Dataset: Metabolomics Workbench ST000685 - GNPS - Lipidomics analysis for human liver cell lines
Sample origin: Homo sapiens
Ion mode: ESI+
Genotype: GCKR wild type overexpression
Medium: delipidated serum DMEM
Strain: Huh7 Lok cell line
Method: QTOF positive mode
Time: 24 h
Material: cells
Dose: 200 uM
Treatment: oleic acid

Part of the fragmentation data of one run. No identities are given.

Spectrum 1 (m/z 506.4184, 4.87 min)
mz: [88.1118, 165.0860, 184.0685, 488.4065]
intensity: [999, 103, 54, 266]

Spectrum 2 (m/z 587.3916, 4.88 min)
mz: [250.1771, 587.3916]
intensity: [107, 999]

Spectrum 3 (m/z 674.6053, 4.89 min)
mz: [184.0737, 284.3311, 674.6068]
intensity: [92, 999, 226]

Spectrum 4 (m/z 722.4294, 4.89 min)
mz: [102.1283, 184.0725, 509.1834, 539.4080, 539.4601, 565.2458, 621.3094, 662.4711, 663.4608, 722.4294]
intensity: [186, 31, 20, 21, 48, 23, 219, 19, 51, 999]

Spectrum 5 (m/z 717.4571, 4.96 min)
mz: [184.0719, 387.2149, 446.2256, 515.2968, 530.3198, 531.3265, 559.3232, 575.3177, 671.4468, 717.4526]
intensity: [332, 52, 174, 51, 161, 63, 282, 181, 130, 999]

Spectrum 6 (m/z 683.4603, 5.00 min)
mz: [59.0616, 409.2594, 500.4409, 511.1937, 563.2849, 567.2527, 623.3142, 623.4410, 643.2955, 683.4637]
intensity: [76, 76, 69, 55, 59, 85, 354, 125, 54, 999]

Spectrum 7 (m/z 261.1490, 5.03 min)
mz: [71.9546, 98.9743, 99.9802, 140.0014, 158.9951, 159.0330, 159.0485, 160.0346, 178.0418]
intensity: [21, 999, 151, 60, 95, 48, 127, 144, 135]

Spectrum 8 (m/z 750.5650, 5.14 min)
mz: [146.9800, 184.0722, 478.3288, 496.3415, 545.4561, 567.4385, 691.4296, 697.5363, 748.1535, 750.5642]
intensity: [8, 210, 18, 42, 11, 56, 47, 6, 7, 999]

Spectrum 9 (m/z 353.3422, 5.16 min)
mz: [57.0712, 69.0708, 74.0968, 75.1008, 87.0991, 119.0834, 123.1191, 149.1286, 285.2768, 353.3422]
intensity: [44, 727, 140, 45, 36, 57, 58, 48, 66, 999]

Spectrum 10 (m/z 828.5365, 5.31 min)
mz: [184.0722, 388.1861, 489.3547, 613.3489, 643.4180, 672.4200, 683.4475, 782.5305, 810.5936, 828.5377]
intensity: [151, 65, 47, 64, 53, 93, 60, 44, 340, 999]

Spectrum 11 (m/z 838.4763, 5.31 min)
mz: [184.0711, 339.2893, 385.2688, 649.5177, 655.5226, 779.4561, 779.5170, 820.5843, 820.6140, 838.4782]
intensity: [43, 31, 21, 18, 18, 27, 26, 19, 17, 999]

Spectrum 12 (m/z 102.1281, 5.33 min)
mz: [57.0713, 58.0675, 58.0793, 59.8966, 60.0469, 60.0834, 61.0692, 72.0812, 74.0977, 102.1292]
intensity: [16, 74, 16, 16, 612, 376, 26, 19, 40, 999]

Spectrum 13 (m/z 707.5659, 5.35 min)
mz: [184.0726, 494.4949, 500.4810, 518.4925, 524.5000, 648.4937, 648.5378, 705.2764, 707.5657]
intensity: [27, 20, 16, 16, 166, 283, 5, 9, 999]

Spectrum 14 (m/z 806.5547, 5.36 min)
mz: [184.0726, 537.3426, 550.3476, 621.4329, 650.4393, 660.4588, 661.4672, 747.4918, 760.5458, 806.5558]
intensity: [282, 32, 31, 25, 42, 24, 313, 25, 32, 999]

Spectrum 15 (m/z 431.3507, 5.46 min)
mz: [151.0750, 164.1148, 165.0903, 166.0938, 167.0696, 167.0960, 177.0903, 193.0853, 207.1015, 403.3487]
intensity: [167, 137, 999, 654, 888, 275, 148, 131, 174, 145]

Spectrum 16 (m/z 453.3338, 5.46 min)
mz: [187.0354, 239.1441, 375.3604, 417.3764, 420.3558, 435.3281, 435.3774, 436.3688, 453.3343]
intensity: [246, 8, 10, 22, 28, 11, 149, 8, 999]

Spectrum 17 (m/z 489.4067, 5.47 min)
mz: [59.0614, 163.1452, 250.2523, 429.0953, 471.4203, 489.4084]
intensity: [210, 46, 19, 99, 156, 999]

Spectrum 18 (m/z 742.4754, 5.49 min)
mz: [162.9552, 184.0723, 279.1585, 429.3763, 521.4565, 543.4395, 559.4132, 601.5241, 683.4037, 742.4792]
intensity: [35, 293, 32, 33, 40, 38, 33, 30, 221, 999]

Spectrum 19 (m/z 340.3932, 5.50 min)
mz: [57.0695, 88.0745, 95.0851, 172.2041, 200.2354, 248.2500, 323.1310, 340.3934]
intensity: [7, 8, 6, 8, 11, 5, 9, 999]

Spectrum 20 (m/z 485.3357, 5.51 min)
mz: [59.0613, 467.3483, 485.3365]
intensity: [120, 999, 981]

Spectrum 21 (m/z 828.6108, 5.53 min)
mz: [184.0722, 388.1860, 613.3482, 628.3951, 643.4183, 645.4758, 672.4208, 769.4713, 810.5984, 828.6059]
intensity: [448, 40, 46, 49, 50, 51, 61, 68, 999, 855]

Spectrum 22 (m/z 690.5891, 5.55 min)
mz: [86.0975, 124.9993, 184.0730, 185.0758, 672.5516, 688.3366]
intensity: [11, 26, 999, 220, 38, 16]

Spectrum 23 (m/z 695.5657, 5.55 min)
mz: [184.0732, 185.0762, 186.0766, 482.4872, 488.4818, 506.4927, 512.5014, 580.5377, 636.4943, 695.5652]
intensity: [117, 41, 16, 20, 13, 12, 166, 49, 325, 999]

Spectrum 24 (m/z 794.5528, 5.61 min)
mz: [184.0726, 339.2890, 340.2924, 341.2954, 605.5353, 611.4598, 735.4415, 759.5437, 777.5535, 794.5491]
intensity: [141, 201, 255, 157, 14, 19, 48, 32, 121, 999]

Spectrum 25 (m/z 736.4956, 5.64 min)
mz: [184.0722, 423.2440, 547.4702, 550.5038, 551.5019, 553.4799, 556.5079, 595.4714, 666.4736, 677.4708]
intensity: [56, 26, 225, 28, 999, 134, 27, 725, 28, 122]

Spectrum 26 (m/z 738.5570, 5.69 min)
mz: [184.0727, 553.5104, 554.4900, 555.4357, 555.4927, 597.4869, 678.4794, 679.4843, 730.5370, 738.5548]
intensity: [38, 20, 19, 18, 124, 118, 18, 203, 20, 999]

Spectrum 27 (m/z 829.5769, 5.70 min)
mz: [184.0716, 185.0751, 219.1736, 646.4774, 730.5328, 769.4780, 770.4739, 811.6015, 822.4977, 829.5817]
intensity: [91, 11, 18, 18, 7, 12, 25, 91, 9, 999]

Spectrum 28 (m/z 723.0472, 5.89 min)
mz: [280.2622, 502.4969, 503.4967, 520.5065, 521.5094, 682.4411, 683.4491, 693.5122, 694.0101, 723.0488]
intensity: [12, 57, 38, 60, 37, 16, 16, 68, 22, 999]

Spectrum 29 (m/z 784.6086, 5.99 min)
mz: [124.9991, 184.0731, 185.0759, 186.0772, 262.0508, 782.0469]
intensity: [31, 999, 394, 165, 17, 60]

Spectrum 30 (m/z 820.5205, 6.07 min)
mz: [162.9554, 184.0712, 601.5128, 603.5424, 637.4587, 732.5386, 733.5547, 754.5289, 761.4521, 820.5237]
intensity: [25, 91, 36, 26, 23, 19, 42, 43, 195, 999]

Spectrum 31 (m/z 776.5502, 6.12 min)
mz: [184.0725, 577.5298, 589.6249, 591.5331, 635.5023, 732.5630]
intensity: [246, 11, 11, 999, 328, 10]

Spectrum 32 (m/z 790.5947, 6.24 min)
mz: [124.9987, 184.0724, 478.3253, 526.3292, 575.4985, 605.5428, 649.5179, 732.5521, 758.5645, 782.5681]
intensity: [61, 999, 44, 28, 32, 189, 555, 60, 97, 115]

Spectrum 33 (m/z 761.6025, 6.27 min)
mz: [86.0979, 125.0005, 184.0740, 185.0768, 186.0784, 187.0813, 759.1306]
intensity: [16, 33, 999, 527, 414, 64, 54]

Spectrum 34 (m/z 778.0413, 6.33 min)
mz: [184.0717, 478.3297, 479.3293, 502.3272, 503.3293, 575.5003, 576.5089, 637.5154, 649.9246, 778.0440]
intensity: [62, 66, 29, 94, 42, 40, 31, 135, 48, 999]

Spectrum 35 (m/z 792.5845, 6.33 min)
mz: [184.0724, 605.5484, 606.5529, 607.5553, 649.5174, 650.5208, 651.5250, 792.5727]
intensity: [184, 15, 21, 105, 56, 98, 785, 999]

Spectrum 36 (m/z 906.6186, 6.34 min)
mz: [184.0725, 341.3044, 564.5288, 603.5311, 629.5491, 651.5229, 846.5313, 888.6222, 888.6573, 889.5778]
intensity: [17, 52, 17, 40, 999, 33, 21, 12, 12, 152]

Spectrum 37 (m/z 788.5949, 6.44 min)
mz: [164.0081, 184.0727, 185.0760, 186.0774, 603.5341, 625.5178, 647.5005, 745.4772, 785.5877, 788.5939]
intensity: [13, 165, 76, 62, 55, 17, 127, 74, 17, 999]

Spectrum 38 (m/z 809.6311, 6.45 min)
mz: [86.0972, 124.9994, 184.0726, 185.0753, 523.3589, 806.9741]
intensity: [19, 50, 999, 347, 16, 102]

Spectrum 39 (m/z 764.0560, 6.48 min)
mz: [184.0722, 253.2516, 327.2893, 340.2827, 579.5331, 623.5012, 721.4802, 764.0634]
intensity: [88, 12, 16, 15, 999, 259, 18, 13]

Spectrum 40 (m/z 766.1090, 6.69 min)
mz: [125.0005, 184.0728, 339.2879, 341.3054, 496.3451, 526.3275, 577.5187, 625.5182, 707.5049, 760.5830]
intensity: [26, 463, 40, 24, 21, 16, 20, 999, 24, 94]

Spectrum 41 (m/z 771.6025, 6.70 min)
mz: [184.0730, 185.0762, 186.0777, 628.5337, 629.5393, 630.5425, 723.4905, 760.5842, 761.5846, 771.5980]
intensity: [210, 55, 35, 24, 20, 82, 25, 180, 40, 999]

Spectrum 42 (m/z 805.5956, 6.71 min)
mz: [184.0729, 185.0754, 580.5383, 620.5660, 622.5627, 664.5377, 746.5509, 760.5829, 761.5755, 805.5917]
intensity: [187, 28, 21, 68, 18, 133, 19, 90, 18, 999]

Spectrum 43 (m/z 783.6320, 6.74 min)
mz: [146.9816, 184.0736, 185.0766, 578.5224, 599.5009, 600.5043, 723.4952, 724.4963, 765.6263, 783.6266]
intensity: [48, 983, 19, 71, 34, 215, 26, 306, 24, 999]

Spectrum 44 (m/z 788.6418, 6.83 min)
mz: [86.0969, 124.9993, 184.0722, 185.0746, 186.0766, 505.3470, 523.3579, 524.3602, 605.5386, 786.0669]
intensity: [27, 64, 999, 540, 311, 13, 22, 20, 14, 112]

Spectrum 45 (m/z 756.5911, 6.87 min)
mz: [124.9988, 184.0724, 308.2933, 502.3304, 577.5175, 615.5325, 756.5823]
intensity: [6, 240, 5, 7, 38, 437, 999]

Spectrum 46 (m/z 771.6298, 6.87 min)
mz: [184.0726, 185.0756, 339.2880, 340.2912, 341.2944, 342.2980, 628.5351, 629.5389, 630.5422, 769.1161]
intensity: [879, 116, 37, 59, 47, 25, 197, 172, 999, 22]

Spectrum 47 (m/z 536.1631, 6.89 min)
mz: [147.0643, 221.0831, 281.0505, 299.0625, 326.9644, 341.0193, 415.0360, 503.1070, 519.1396, 536.1653]
intensity: [120, 81, 972, 296, 182, 136, 373, 352, 367, 999]

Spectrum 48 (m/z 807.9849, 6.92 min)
mz: [146.9805, 184.0727, 339.2903, 603.5328, 625.5157, 627.5344, 749.5083, 787.6019, 805.9656, 806.0042]
intensity: [107, 214, 40, 205, 853, 95, 999, 40, 22, 23]

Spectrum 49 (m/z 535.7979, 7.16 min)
mz: [252.2688, 253.2717, 264.2689, 265.2724, 270.2795, 271.2821, 282.2793, 283.2827, 505.5172, 517.5176]
intensity: [119, 120, 944, 999, 26, 23, 163, 185, 68, 223]

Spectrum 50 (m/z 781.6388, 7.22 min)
mz: [146.9815, 492.3451, 598.5542, 722.5463]
intensity: [18, 22, 574, 999]

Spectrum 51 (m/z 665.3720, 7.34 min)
mz: [215.1420, 271.2050, 437.1230, 493.1876, 511.1971, 549.2488, 567.2596, 605.3135, 623.3239, 665.3734]
intensity: [135, 104, 90, 121, 93, 394, 771, 999, 392, 367]

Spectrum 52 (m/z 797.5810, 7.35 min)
mz: [125.0003, 184.0732, 185.0762, 655.5640, 656.5682, 788.6157]
intensity: [23, 999, 120, 56, 921, 69]

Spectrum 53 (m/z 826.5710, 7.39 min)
mz: [162.9542, 184.0726, 198.0878, 307.2618, 309.2796, 605.5468, 643.5046, 767.4970, 823.9196, 826.5753]
intensity: [37, 295, 14, 21, 28, 12, 17, 315, 13, 999]

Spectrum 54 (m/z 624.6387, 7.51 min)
mz: [88.1130, 281.2975, 282.2778, 283.2643, 327.2543, 491.4133, 537.5369, 589.5063, 606.6316, 624.6396]
intensity: [405, 12, 26, 20, 24, 15, 138, 10, 10, 999]

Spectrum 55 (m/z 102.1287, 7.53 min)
mz: [53.0073, 57.0731, 58.0673, 59.8985, 60.0468, 60.0837, 61.0686, 72.0828, 74.0981, 102.1291]
intensity: [14, 14, 98, 7, 637, 355, 14, 14, 60, 999]

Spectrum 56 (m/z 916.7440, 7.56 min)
mz: [184.0733, 309.2789, 311.2944, 338.1150, 575.5007, 815.6441, 834.5918, 834.6411, 856.5085, 916.7425]
intensity: [44, 174, 28, 72, 16, 19, 21, 15, 13, 999]

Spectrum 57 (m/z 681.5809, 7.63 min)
mz: [439.2038, 440.2074, 495.2657, 496.2695, 551.3283, 552.3318, 607.3909, 608.3938, 663.4523, 664.4561]
intensity: [37, 67, 134, 251, 127, 372, 90, 581, 30, 999]

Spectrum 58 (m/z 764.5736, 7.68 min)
mz: [102.1279, 184.0726, 185.0769, 186.0767, 495.2683, 551.3320, 575.5032, 579.5328, 607.3896, 663.4562]
intensity: [326, 999, 250, 144, 88, 93, 54, 746, 150, 430]

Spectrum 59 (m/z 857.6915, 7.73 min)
mz: [86.0978, 184.0726, 198.0872, 754.5447, 786.6287, 798.5156, 799.6423, 807.1511, 839.6827, 854.9225]
intensity: [360, 547, 223, 401, 999, 146, 389, 110, 261, 113]

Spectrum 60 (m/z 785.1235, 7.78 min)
mz: [146.9808, 184.0727, 185.0758, 579.5324, 580.5368, 602.5109, 644.5732, 726.5115, 767.6486, 785.1144]
intensity: [28, 999, 84, 26, 21, 90, 33, 71, 54, 76]

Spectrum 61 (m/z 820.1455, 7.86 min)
mz: [184.0726, 612.6077, 630.6163, 637.6309, 760.6155, 761.5434, 761.6225, 790.6165, 791.1200, 820.1522]
intensity: [33, 20, 23, 24, 22, 44, 74, 58, 24, 999]

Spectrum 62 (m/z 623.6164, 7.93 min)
mz: [59.0625, 195.0983, 264.2676, 282.2777, 310.3115, 563.4445, 565.5679, 605.6013, 621.6406, 623.6174]
intensity: [140, 13, 9, 8, 13, 56, 54, 37, 14, 999]

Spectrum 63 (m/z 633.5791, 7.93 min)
mz: [264.2686, 265.2700, 282.2767, 603.6140, 615.5340, 615.6169, 631.4465, 631.5272, 631.5846, 633.5793]
intensity: [64, 54, 15, 11, 27, 40, 11, 13, 20, 999]

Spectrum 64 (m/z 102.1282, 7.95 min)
mz: [53.0057, 57.0719, 58.0673, 59.9021, 60.0471, 60.0831, 61.0688, 72.0821, 74.0979, 102.1290]
intensity: [8, 10, 111, 13, 553, 370, 10, 21, 59, 999]

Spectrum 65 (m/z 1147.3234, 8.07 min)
mz: [184.0739, 355.0718, 371.1033, 429.0889, 430.0923, 445.1146, 446.1230, 876.6851, 1112.2922, 1147.3268]
intensity: [146, 120, 82, 85, 51, 61, 40, 85, 177, 999]

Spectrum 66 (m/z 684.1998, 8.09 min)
mz: [207.0318, 221.0839, 281.0515, 341.0175, 355.0702, 359.0272, 400.9837, 429.0877, 644.5244, 684.2012]
intensity: [29, 55, 33, 175, 130, 39, 26, 298, 59, 999]

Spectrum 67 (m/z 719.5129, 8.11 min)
mz: [184.0722, 321.2094, 339.2193, 347.2274, 377.2351, 395.2464, 599.4702, 603.4564, 659.4905, 719.5142]
intensity: [17, 436, 129, 17, 54, 20, 21, 18, 586, 999]

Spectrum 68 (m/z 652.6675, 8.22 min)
mz: [59.0619, 88.1128, 310.3098, 339.2893, 353.3041, 565.5653, 593.5978, 617.5504, 634.6489, 652.6647]
intensity: [52, 146, 21, 40, 43, 51, 54, 90, 106, 999]

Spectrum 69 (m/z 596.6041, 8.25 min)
mz: [302.3059, 310.3102, 310.3285, 311.3142, 312.3174, 313.3203, 328.3419, 329.3421, 578.5848, 596.6023]
intensity: [21, 47, 44, 157, 171, 47, 51, 55, 59, 999]

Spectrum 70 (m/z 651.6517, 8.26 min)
mz: [59.0621, 309.3252, 310.3064, 327.3371, 593.5925, 633.6239, 649.5363, 651.6475]
intensity: [143, 13, 10, 8, 56, 15, 7, 999]

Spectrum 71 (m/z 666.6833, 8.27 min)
mz: [311.2933, 367.2834, 395.3141, 565.5640, 575.5031, 593.5966, 631.5546, 648.6265, 649.5636, 666.6809]
intensity: [195, 65, 82, 81, 62, 116, 999, 136, 120, 402]

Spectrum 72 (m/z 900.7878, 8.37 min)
mz: [86.0968, 184.0727, 573.4853, 603.4624, 629.4747, 695.6357, 717.6136, 829.7114, 841.6070, 900.7873]
intensity: [45, 46, 33, 48, 49, 62, 220, 47, 999, 876]

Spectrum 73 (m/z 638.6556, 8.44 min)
mz: [309.3245, 310.3090, 339.2885, 537.5348, 565.5668, 593.5966, 603.5349, 620.6258, 621.5441, 638.6531]
intensity: [55, 60, 507, 140, 207, 335, 999, 64, 80, 775]

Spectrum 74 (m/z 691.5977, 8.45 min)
mz: [290.2528, 339.2855, 364.2968, 367.3191, 368.3234, 413.2644, 656.5689, 670.6107, 674.5777, 691.6040]
intensity: [60, 51, 64, 120, 156, 173, 674, 999, 393, 621]

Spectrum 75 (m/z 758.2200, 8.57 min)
mz: [184.0724, 221.0830, 281.0503, 299.0615, 341.0176, 355.0697, 415.0361, 429.0887, 503.1074, 758.2218]
intensity: [122, 38, 167, 41, 82, 63, 67, 101, 137, 999]

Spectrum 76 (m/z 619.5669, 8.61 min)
mz: [264.2674, 265.2715, 278.2838, 279.2859, 282.2785, 297.2959, 525.8929, 589.6104, 601.6086, 619.5610]
intensity: [77, 77, 196, 141, 29, 29, 39, 40, 92, 999]

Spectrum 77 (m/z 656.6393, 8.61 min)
mz: [183.1743, 262.2519, 264.2648, 290.2822, 411.3441, 439.3758, 467.4093, 621.5727, 638.6259, 656.6476]
intensity: [11, 23, 7, 37, 7, 393, 10, 13, 27, 999]

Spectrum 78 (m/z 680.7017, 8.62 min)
mz: [88.1123, 495.2649, 551.3256, 593.5991, 607.3901, 662.6788, 663.4482, 670.6026, 678.4947, 680.7013]
intensity: [223, 30, 34, 89, 30, 46, 109, 27, 14, 999]

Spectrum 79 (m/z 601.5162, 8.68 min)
mz: [81.0717, 95.0845, 250.2501, 251.2554, 264.2674, 265.2706, 309.3246, 310.3090, 566.5208, 601.5179]
intensity: [9, 9, 32, 33, 106, 117, 15, 90, 10, 999]

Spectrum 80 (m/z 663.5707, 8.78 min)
mz: [369.3523, 439.2069, 495.2667, 526.8964, 551.3282, 589.5582, 603.5145, 607.3916, 645.5579, 645.6368]
intensity: [384, 208, 940, 173, 687, 179, 178, 787, 316, 999]

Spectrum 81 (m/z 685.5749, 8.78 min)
mz: [184.0720, 317.2274, 381.3166, 386.3302, 429.3629, 440.3772, 467.3971, 579.5365, 632.3962, 685.5693]
intensity: [16, 125, 20, 27, 21, 18, 15, 48, 26, 999]

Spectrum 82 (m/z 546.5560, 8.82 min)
mz: [133.0861, 284.2955, 291.2379, 293.2683, 294.2783, 321.2997, 529.3683, 534.8547, 536.5760, 546.5589]
intensity: [14, 62, 11, 8, 11, 28, 36, 36, 424, 999]

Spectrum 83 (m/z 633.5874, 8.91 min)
mz: [252.2681, 253.2713, 264.2684, 265.2720, 282.2789, 283.2823, 369.3912, 603.6274, 615.6266, 633.5790]
intensity: [116, 71, 999, 776, 177, 134, 32, 92, 324, 33]

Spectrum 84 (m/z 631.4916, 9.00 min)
mz: [275.1997, 293.2102, 311.2227, 631.4922]
intensity: [16, 195, 5, 999]

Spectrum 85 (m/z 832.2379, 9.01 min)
mz: [221.0824, 281.0496, 299.0607, 341.0156, 355.0688, 415.0344, 429.0871, 503.1052, 577.1235, 832.2405]
intensity: [42, 71, 17, 27, 265, 33, 46, 47, 20, 999]

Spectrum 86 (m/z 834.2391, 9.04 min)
mz: [184.0723, 281.0507, 355.0706, 356.0694, 357.0684, 535.4338, 563.4663, 575.5010, 817.6875, 834.2361]
intensity: [48, 57, 124, 57, 81, 79, 65, 67, 67, 999]

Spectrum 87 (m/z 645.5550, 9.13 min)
mz: [277.1803, 277.2155, 363.3057, 367.3353, 369.3507, 369.3825, 627.5792, 627.6303, 643.5051, 643.5302]
intensity: [295, 310, 459, 333, 999, 195, 508, 286, 193, 193]

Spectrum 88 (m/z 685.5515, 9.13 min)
mz: [411.3463, 412.3486, 439.3788, 440.3801, 467.4100, 468.4106, 496.4431, 524.4740, 552.5051, 685.5547]
intensity: [179, 236, 84, 127, 79, 230, 94, 141, 102, 999]

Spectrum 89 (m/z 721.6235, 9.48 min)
mz: [59.0630, 397.2784, 439.3772, 451.2227, 495.4491, 521.4508, 549.4902, 580.5366, 629.6255, 721.6262]
intensity: [48, 82, 100, 51, 30, 60, 46, 103, 32, 999]

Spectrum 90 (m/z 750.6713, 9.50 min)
mz: [88.1128, 439.3780, 451.3780, 465.3934, 477.3944, 493.4240, 521.4543, 549.4890, 577.5195, 750.6663]
intensity: [119, 108, 66, 65, 65, 59, 109, 202, 85, 999]

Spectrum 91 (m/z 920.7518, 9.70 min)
mz: [467.3712, 491.3726, 575.5013, 601.5139, 603.5338, 605.5445, 620.5314, 621.5338, 885.7892, 920.7505]
intensity: [44, 42, 89, 48, 236, 72, 62, 67, 73, 999]

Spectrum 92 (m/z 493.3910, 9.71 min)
mz: [55.0562, 95.0866, 97.0993, 102.1278, 107.0929, 121.1015, 135.1178, 265.2563, 285.2477, 493.3876]
intensity: [32, 34, 30, 41, 30, 43, 38, 41, 31, 999]

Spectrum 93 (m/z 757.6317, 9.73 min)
mz: [184.0721, 313.2701, 475.3468, 475.3776, 501.3895, 505.4593, 552.5054, 739.7413, 755.1983, 757.6283]
intensity: [37, 8, 7, 7, 19, 7, 7, 26, 8, 999]

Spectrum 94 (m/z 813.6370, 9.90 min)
mz: [184.0724, 185.0767, 509.4569, 531.5303, 571.4697, 599.5021, 785.5925, 795.6773, 797.6633, 813.6335]
intensity: [184, 13, 10, 14, 19, 10, 14, 14, 55, 999]

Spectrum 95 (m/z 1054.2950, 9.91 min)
mz: [221.0827, 281.0487, 355.0691, 415.0348, 429.0872, 503.1040, 577.1235, 949.7271, 1037.2584, 1054.2959]
intensity: [29, 43, 140, 21, 73, 74, 22, 106, 18, 999]

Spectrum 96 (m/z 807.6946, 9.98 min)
mz: [507.4391, 508.4428, 509.4550, 510.4579, 522.4581, 535.4705, 536.4739, 548.4741, 562.4894, 564.5050]
intensity: [530, 926, 389, 617, 438, 500, 999, 757, 687, 375]

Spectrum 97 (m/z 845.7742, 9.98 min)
mz: [546.4593, 547.4716, 548.4749, 550.4907, 572.4749, 573.4868, 574.4905, 576.5058, 600.5061, 828.7146]
intensity: [480, 571, 999, 611, 384, 360, 772, 423, 584, 601]

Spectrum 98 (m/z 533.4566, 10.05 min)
mz: [81.0706, 95.0862, 121.1002, 123.1159, 135.1161, 256.2993, 284.3305, 311.2575, 508.5800, 533.4537]
intensity: [9, 10, 19, 10, 9, 53, 51, 9, 543, 999]

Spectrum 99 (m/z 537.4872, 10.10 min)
mz: [81.0714, 225.2198, 239.2347, 281.2939, 282.2780, 299.3055, 519.5272, 520.5512, 535.7823, 537.4860]
intensity: [6, 5, 8, 64, 176, 65, 10, 27, 12, 999]

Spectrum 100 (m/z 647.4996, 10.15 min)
mz: [203.1799, 293.2229, 296.3292, 337.2720, 352.3912, 361.2744, 385.2734, 590.6571, 608.6651, 647.5026]
intensity: [9, 15, 28, 15, 40, 12, 16, 36, 105, 999]
